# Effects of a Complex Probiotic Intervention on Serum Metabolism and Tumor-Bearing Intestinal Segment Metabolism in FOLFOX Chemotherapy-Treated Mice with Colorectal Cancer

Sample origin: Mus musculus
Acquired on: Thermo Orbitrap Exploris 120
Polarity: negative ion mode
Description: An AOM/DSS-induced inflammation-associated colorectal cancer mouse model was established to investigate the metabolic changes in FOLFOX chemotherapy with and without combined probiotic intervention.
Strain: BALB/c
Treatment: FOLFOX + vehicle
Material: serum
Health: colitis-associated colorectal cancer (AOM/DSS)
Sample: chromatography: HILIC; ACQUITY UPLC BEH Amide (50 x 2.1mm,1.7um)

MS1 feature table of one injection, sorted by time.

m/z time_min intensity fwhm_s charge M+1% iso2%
810.044 3.41 8.8e5 3 - - -
482.034 3.41 6.7e5 2 - - -
834.006 3.41 4.0e5 2 - - -
752.003 3.41 3.7e5 2 - - -
586.019 3.41 3.4e5 3 - - -
155.001 3.41 3.2e5 3 - - -
101.024 3.41 3.1e5 7 - - -
112.051 3.41 2.6e5 5 - - -
400.031 3.41 2.5e5 3 - - -
686.468 3.41 2.1e5 2 - - -
504.016 3.41 1.5e5 3 - - -
645.468 3.41 1.5e5 3 - - -
172.957 3.42 1.9e6 3 - - -
196.993 3.42 7.2e5 3 - - -
182.031 3.42 5.3e5 3 - - -
232.924 3.42 4.5e5 2 - - -
191.019 3.42 4.5e5 3 - - -
94.980 3.42 3.3e5 2 - - -
129.019 3.42 2.9e5 3 - - -
163.024 3.42 2.6e5 2 - - -
75.008 3.42 2.6e5 2 - - -
87.008 3.42 2.5e5 3 - - -
154.947 3.42 2.3e5 2 - - -
100.009 3.42 1.7e5 3 - - -
299.005 3.42 1.5e5 7 - - -
599.455 3.42 1.5e5 3 - - -
839.901 3.42 1.3e5 3 - - -
147.946 3.42 1.2e5 3 - - -
283.067 3.42 8.7e4 3 - - -
119.035 3.42 8.2e4 3 - - -
98.024 3.42 7.6e4 5 - - -
450.978 3.43 1.3e6 7 1 12 -
557.951 3.43 3.2e5 6 - - -
638.945 3.43 3.1e5 6 - - -
101.980 3.43 2.4e5 5 - - -
630.930 3.43 2.3e5 5 - - -
610.933 3.43 2.1e5 8 - - -
577.946 3.43 2.0e5 7 - - -
112.985 3.43 2.0e5 4 - - -
712.932 3.43 1.8e5 4 - - -
810.881 3.43 1.4e5 5 - - -
798.900 3.43 1.3e5 4 - - -
736.893 3.43 1.1e5 5 - - -
142.995 3.43 9.2e4 4 - - -
851.883 3.43 7.0e4 5 - - -
368.975 3.44 8.8e5 6 - - -
516.950 3.44 4.9e5 5 1 10 -
704.916 3.44 3.4e5 7 1 18 -
724.914 3.44 1.5e5 5 - - -
536.946 3.44 1.3e5 5 - - -
716.897 3.44 1.2e5 6 - - -
683.911 3.44 1.2e5 6 - - -
634.894 3.44 8.4e4 6 - - -
705.418 3.44 7.0e4 4 2 86 -
904.864 3.44 6.5e4 5 - - -
789.877 3.44 6.1e4 6 - - -
217.002 3.45 6.8e5 20 - - -
286.973 3.45 5.5e5 6 - - -
220.118 3.45 4.4e5 3 - - -
204.970 3.45 3.4e5 7 - - -
434.947 3.45 3.1e5 5 - - -
622.914 3.45 2.7e5 6 - - -
352.944 3.45 2.7e5 5 - - -
146.082 3.45 1.9e5 2 - - -
663.915 3.45 1.9e5 5 - - -
556.942 3.45 1.6e5 5 - - -
728.877 3.45 1.4e5 5 - - -
569.932 3.45 1.4e5 5 - - -
642.910 3.45 1.3e5 4 - - -
474.940 3.45 1.3e5 4 - - -
327.232 3.45 1.3e5 27 - - -
182.988 3.45 1.3e5 7 - - -
589.928 3.45 1.1e5 6 2 37 -
392.937 3.45 9.8e4 5 - - -
581.912 3.45 9.5e4 4 - - -
310.934 3.45 9.4e4 4 - - -
769.879 3.45 8.5e4 6 - - -
100.985 3.45 8.3e4 6 - - -
662.907 3.45 8.2e4 5 - - -
548.927 3.45 7.1e4 5 - - -
125.899 3.45 7.0e4 9 - - -
257.238 3.45 6.2e4 11 - - -
330.987 3.45 6.2e4 3 - - -
126.904 3.45 5.9e4 8 - - -
707.873 3.45 5.8e4 5 - - -
1022.810 3.45 5.8e4 5 - - -
613.889 3.45 5.6e4 3 - - -
631.432 3.45 4.9e4 3 - - -
413.290 3.45 4.7e4 24 - - -
676.397 3.45 4.6e4 4 - - -
111.020 3.45 4.5e4 6 - - -
564.872 3.45 4.3e4 3 - - -
842.860 3.45 4.1e4 4 - - -
199.170 3.45 3.7e4 7 - - -
201.025 3.46 2.4e5 17 - - -
270.941 3.46 1.4e5 6 - - -
123.902 3.46 1.3e5 11 - - -
194.905 3.46 1.3e5 18 - - -
269.248 3.46 1.0e5 25 - - -
528.931 3.46 9.5e4 6 - - -
695.893 3.46 8.8e4 6 - - -
227.201 3.46 7.9e4 13 - - -
834.842 3.46 7.6e4 5 - - -
781.860 3.46 7.2e4 3 - - -
752.838 3.46 6.8e4 4 - - -
580.904 3.46 6.6e4 4 - - -
916.845 3.46 6.5e4 4 - - -
164.977 3.46 5.3e4 6 - - -
262.954 3.46 5.1e4 7 - - -
611.435 3.46 4.9e4 3 - - -
960.806 3.46 4.6e4 4 - - -
188.939 3.46 4.4e4 4 - - -
846.823 3.46 3.9e4 5 - - -
122.024 3.46 2.7e4 8 - - -
171.066 3.47 2.8e5 2 - - -
601.908 3.47 8.3e4 5 - - -
863.863 3.47 8.1e4 5 - - -
940.807 3.47 6.9e4 3 - - -
748.875 3.47 6.7e4 5 - - -
801.858 3.47 4.3e4 6 - - -
717.400 3.47 4.0e4 6 - - -
858.804 3.47 4.0e4 4 - - -
969.828 3.47 4.0e4 5 - - -
664.417 3.47 3.8e4 4 - - -
928.826 3.47 3.4e4 4 - - -
331.958 3.47 2.4e4 12 - - -
195.905 3.47 2.3e4 15 - - -
217.107 3.49 2.9e5 2 - - -
131.035 3.49 1.1e5 5 - - -
805.820 3.49 3.8e4 4 - - -
1039.850 3.49 2.5e4 4 - - -
203.022 3.50 3.2e4 10 - - -
293.113 3.50 2.7e4 4 - - -
286.059 3.51 4.4e5 3 - - -
239.076 3.51 8.4e4 4 - - -
148.970 3.51 8.0e4 19 - - -
147.962 3.51 3.8e4 17 - - -
146.972 3.51 3.5e4 12 - - -
173.081 3.52 8.9e4 3 - - -
127.051 3.52 4.3e4 3 - - -
173.092 3.52 3.4e4 4 - - -
99.006 3.54 6.3e5 3 - - -
341.108 3.54 5.1e5 3 - - -
249.996 3.54 3.8e5 4 - - -
121.029 3.54 3.6e5 4 1 8 -
404.103 3.54 2.4e5 3 - - -
401.129 3.54 1.4e5 3 - - -
146.959 3.54 4.5e4 12 - - -
259.129 3.54 4.0e4 6 - - -
146.973 3.54 3.8e4 14 - - -
606.941 3.54 2.4e4 9 - - -
747.408 3.54 2.3e4 5 - - -
165.005 3.55 1.3e6 3 - - -
312.001 3.55 1.2e6 3 - - -
287.088 3.56 2.3e4 5 - - -
672.968 3.58 3.4e4 11 - - -
630.902 3.58 2.5e4 7 - - -
272.882 3.58 2.5e4 14 - - -
230.103 3.59 1.1e5 3 - - -
217.119 3.59 7.2e4 2 - - -
146.958 3.59 3.8e4 13 - - -
224.023 3.60 6.4e5 3 - - -
159.066 3.60 5.2e4 3 - - -
141.011 3.60 3.9e4 12 - - -
972.491 3.60 3.3e4 2 - - -
970.980 3.60 3.2e4 2 - - -
173.009 3.62 6.5e4 3 - - -
548.955 3.62 4.4e4 16 - - -
200.053 3.62 4.3e4 9 - - -
630.959 3.62 4.0e4 12 - - -
162.939 3.62 3.7e4 14 - - -
696.929 3.62 3.1e4 10 - - -
413.961 3.62 2.6e4 13 - - -
654.920 3.62 2.4e4 6 - - -
108.093 3.63 5.2e4 2 - - -
614.929 3.63 3.2e4 14 - - -
577.969 3.63 2.9e4 10 - - -
524.994 3.63 2.3e4 11 - - -
657.320 3.64 3.4e5 3 1 32 -
118.051 3.64 1.6e5 9 - - -
150.031 3.66 8.2e4 4 - - -
313.930 3.66 4.5e4 14 - - -
495.169 3.66 2.5e4 4 - - -
259.118 3.67 4.2e4 4 - - -
187.061 3.67 2.9e4 4 - - -
765.025 3.67 2.6e4 5 - - -
203.028 3.68 1.6e5 17 - - -
661.040 3.68 7.4e4 5 1 23 -
157.050 3.68 7.0e4 3 - - -
415.146 3.68 5.0e4 4 - - -
683.022 3.68 4.7e4 5 - - -
601.019 3.68 4.2e4 5 - - -
743.043 3.68 3.8e4 6 - - -
445.130 3.68 3.8e4 6 - - -
167.931 3.68 2.9e4 13 - - -
115.003 3.69 4.2e5 2 - - -
267.071 3.69 1.5e5 3 - - -
495.055 3.69 1.1e5 6 1 14 -
579.037 3.69 6.9e4 6 1 30 -
555.076 3.69 5.1e4 7 - - -
677.013 3.69 3.7e4 5 - - -
453.045 3.69 3.0e4 5 - - -
519.016 3.69 2.9e4 5 - - -
637.078 3.69 2.7e4 5 - - -
595.011 3.69 2.5e4 5 - - -
416.027 3.69 2.3e4 5 - - -
413.052 3.71 1.2e5 6 1 18 -
391.070 3.71 9.0e4 5 - - -
473.073 3.71 8.9e4 6 1 17 -
331.049 3.71 8.5e4 5 - - -
189.076 3.71 7.4e4 2 - - -
559.121 3.71 6.5e4 6 - - -
577.058 3.71 5.9e4 7 1 18 -
581.103 3.71 5.4e4 6 - - -
747.088 3.71 5.0e4 4 - - -
665.085 3.71 4.0e4 4 - - -
497.035 3.71 3.8e4 5 - - -
442.157 3.71 3.3e4 3 - - -
663.105 3.71 3.2e4 4 - - -
511.029 3.71 2.9e4 13 - - -
289.039 3.71 2.7e4 9 - - -
616.992 3.71 2.5e4 6 - - -
829.090 3.71 2.5e4 5 - - -
249.046 3.72 1.1e5 6 - - -
477.118 3.72 7.8e4 4 - - -
309.067 3.72 5.8e4 10 - - -
499.100 3.72 5.5e4 4 - - -
395.115 3.72 5.2e4 4 - - -
371.042 3.72 4.2e4 7 - - -
641.124 3.72 4.0e4 4 - - -
417.097 3.72 3.8e4 6 - - -
429.026 3.72 3.1e4 13 - - -
645.169 3.72 3.0e4 6 - - -
335.094 3.72 2.7e4 7 - - -
563.166 3.72 2.5e4 3 - - -
229.043 3.72 2.3e4 9 - - -
667.151 3.72 2.3e4 3 - - -
115.040 3.73 1.5e5 4 - - -
215.032 3.73 1.3e5 3 - - -
118.050 3.74 1.1e6 3 1 3 -
127.051 3.74 5.6e5 3 1 7 -
284.098 3.74 5.2e5 3 - - -
298.113 3.74 4.7e5 3 - - -
135.029 3.74 2.9e5 3 - - -
182.022 3.74 2.6e5 3 - - -
232.082 3.74 1.9e5 3 - - -
480.122 3.74 1.6e5 3 - - -
146.059 3.74 1.2e5 3 - - -
484.166 3.74 1.0e5 3 - - -
191.019 3.74 9.9e4 6 - - -
163.024 3.74 7.5e4 4 - - -
236.105 3.74 7.4e4 4 - - -
233.154 3.74 6.8e4 7 1 21 -
164.038 3.74 6.7e4 3 - - -
295.227 3.74 6.4e4 14 - - -
481.007 3.74 6.4e4 3 - - -
648.172 3.74 6.0e4 3 - - -
142.998 3.74 5.8e4 5 - - -
562.125 3.74 5.6e4 3 - - -
504.082 3.74 5.3e4 3 - - -
283.029 3.74 4.8e4 3 - - -
668.088 3.74 4.3e4 3 - - -
485.050 3.74 4.1e4 3 - - -
173.093 3.74 3.3e4 5 - - -
245.113 3.74 3.3e4 4 - - -
652.217 3.74 3.3e4 3 - - -
754.136 3.74 3.2e4 3 - - -
124.007 3.74 2.9e4 4 - - -
567.055 3.74 2.8e4 3 - - -
191.055 3.74 2.8e4 5 - - -
403.049 3.74 2.6e4 3 - - -
188.103 3.74 2.4e4 5 - - -
125.024 3.74 2.4e4 5 - - -
89.024 3.75 1.3e6 4 1 3 -
104.035 3.75 9.7e5 3 - - -
318.095 3.75 7.2e5 3 - - -
171.006 3.75 7.1e5 3 - - -
402.163 3.75 7.1e5 3 1 14 -
193.035 3.75 6.9e5 3 1 6 -
73.029 3.75 6.0e5 3 - - -
272.085 3.75 5.3e5 3 1 8 -
302.100 3.75 5.2e5 3 1 8 -
573.218 3.75 4.9e5 2 - - -
103.003 3.75 4.6e5 10 - - -
256.095 3.75 4.1e5 3 - - -
210.053 3.75 3.8e5 3 - - -
227.064 3.75 3.3e5 10 - - -
253.009 3.75 3.3e5 3 - - -
99.008 3.75 3.2e5 3 - - -
131.046 3.75 2.9e5 3 - - -
398.119 3.75 2.8e5 3 1 15 -
428.108 3.75 2.6e5 3 - - -
195.050 3.75 2.5e5 4 - - -
167.043 3.75 2.5e5 7 1 6 -
319.089 3.75 2.5e5 3 - - -
228.063 3.75 2.5e5 3 - - -
197.021 3.75 2.2e5 3 - - -
286.101 3.75 2.2e5 3 - - -
128.035 3.75 1.8e5 3 - - -
77.054 3.75 1.7e5 2 - - -
154.062 3.75 1.3e5 3 - - -
112.985 3.75 1.3e5 3 - - -
339.056 3.75 1.2e5 3 - - -
192.988 3.75 1.2e5 3 - - -
88.040 3.75 1.0e5 3 - - -
285.069 3.75 1.0e5 3 - - -
274.990 3.75 1.0e5 3 - - -
399.004 3.75 9.9e4 3 - - -
566.169 3.75 9.6e4 3 - - -
120.038 3.75 8.9e4 2 - - -
74.024 3.75 8.8e4 3 - - -
129.019 3.75 8.2e4 4 - - -
133.014 3.75 8.1e4 4 - - -
165.040 3.75 7.8e4 4 - - -
304.235 3.75 7.4e4 25 - - -
94.980 3.75 7.2e4 4 - - -
319.026 3.75 6.9e4 6 - - -
187.108 3.75 6.9e4 3 - - -
173.009 3.75 6.5e4 4 - - -
113.024 3.75 6.4e4 4 - - -
125.900 3.75 6.1e4 4 - - -
506.149 3.75 6.0e4 3 - - -
317.001 3.75 6.0e4 3 - - -
356.993 3.75 6.0e4 3 - - -
168.077 3.75 5.9e4 3 - - -
221.154 3.75 5.6e4 4 - - -
87.008 3.75 5.3e4 3 - - -
102.027 3.75 5.1e4 3 - - -
90.009 3.75 5.1e4 3 - - -
111.020 3.75 4.9e4 4 - - -
586.085 3.75 4.9e4 3 - - -
319.077 3.75 4.6e4 3 - - -
98.024 3.75 4.5e4 4 - - -
588.151 3.75 4.4e4 3 - - -
109.040 3.75 4.4e4 3 - - -
224.068 3.75 4.4e4 3 - - -
189.087 3.75 4.2e4 3 - - -
234.998 3.75 4.1e4 3 - - -
200.032 3.75 3.8e4 3 - - -
329.086 3.75 3.8e4 3 - - -
285.270 3.75 3.8e4 10 - - -
85.029 3.75 3.7e4 3 - - -
149.046 3.75 3.6e4 5 - - -
113.035 3.75 3.4e4 3 - - -
75.008 3.75 3.3e4 3 - - -
413.104 3.75 3.2e4 4 - - -
162.982 3.75 3.2e4 6 - - -
105.019 3.75 3.1e4 4 - - -
174.992 3.75 3.0e4 7 - - -
71.014 3.75 2.9e4 4 - - -
220.178 3.75 2.9e4 5 - - -
361.072 3.75 2.8e4 4 - - -
149.944 3.75 2.8e4 7 - - -
303.080 3.75 2.8e4 3 - - -
390.293 3.75 2.8e4 7 - - -
257.938 3.75 2.7e4 5 - - -
122.024 3.75 2.7e4 5 - - -
241.043 3.75 2.6e4 5 - - -
127.897 3.75 2.6e4 4 - - -
203.988 3.75 2.4e4 5 - - -
353.072 3.75 2.4e4 3 - - -
199.133 3.75 2.4e4 5 - - -
322.112 3.75 2.4e4 3 - - -
159.029 3.75 2.4e4 5 - - -
734.219 3.75 2.4e4 3 - - -
261.133 3.75 2.3e4 3 - - -
409.079 3.75 2.3e4 9 - - -
177.040 3.75 2.3e4 6 - - -
111.000 3.75 2.2e4 5 - - -
131.034 3.77 2.9e5 3 - - -
189.012 3.77 2.8e5 8 - - -
201.996 3.77 2.2e5 4 - - -
299.096 3.77 1.5e5 3 - - -
202.071 3.77 6.8e4 4 - - -
206.021 3.77 5.1e4 4 - - -
361.085 3.77 4.2e4 3 - - -
139.001 3.77 4.0e4 4 - - -
231.036 3.77 3.8e4 7 - - -
246.013 3.77 3.3e4 7 - - -
121.032 3.78 5.5e5 4 - - -
188.056 3.78 2.4e5 3 - - -
216.023 3.78 1.2e5 10 - - -
278.012 3.78 7.8e4 4 - - -
425.122 3.78 5.3e4 27 - - -
330.031 3.78 3.7e4 26 - - -
220.007 3.78 3.4e4 15 - - -
206.010 3.78 2.4e4 3 - - -
284.135 3.78 2.3e4 2 - - -
175.061 3.78 2.3e4 4 - - -
236.004 3.79 4.6e4 36 - - -
311.074 3.79 3.7e4 3 - - -
499.100 3.79 3.4e4 4 - - -
214.048 3.80 4.3e5 4 1 6 -
254.015 3.80 1.1e5 31 - - -
299.025 3.80 2.9e4 4 - - -
161.045 3.82 1.9e6 3 1 6 -
143.035 3.82 1.2e5 3 - - -
246.022 3.82 7.9e4 2 - - -
99.045 3.82 3.8e4 2 - - -
296.051 3.82 3.5e4 3 - - -
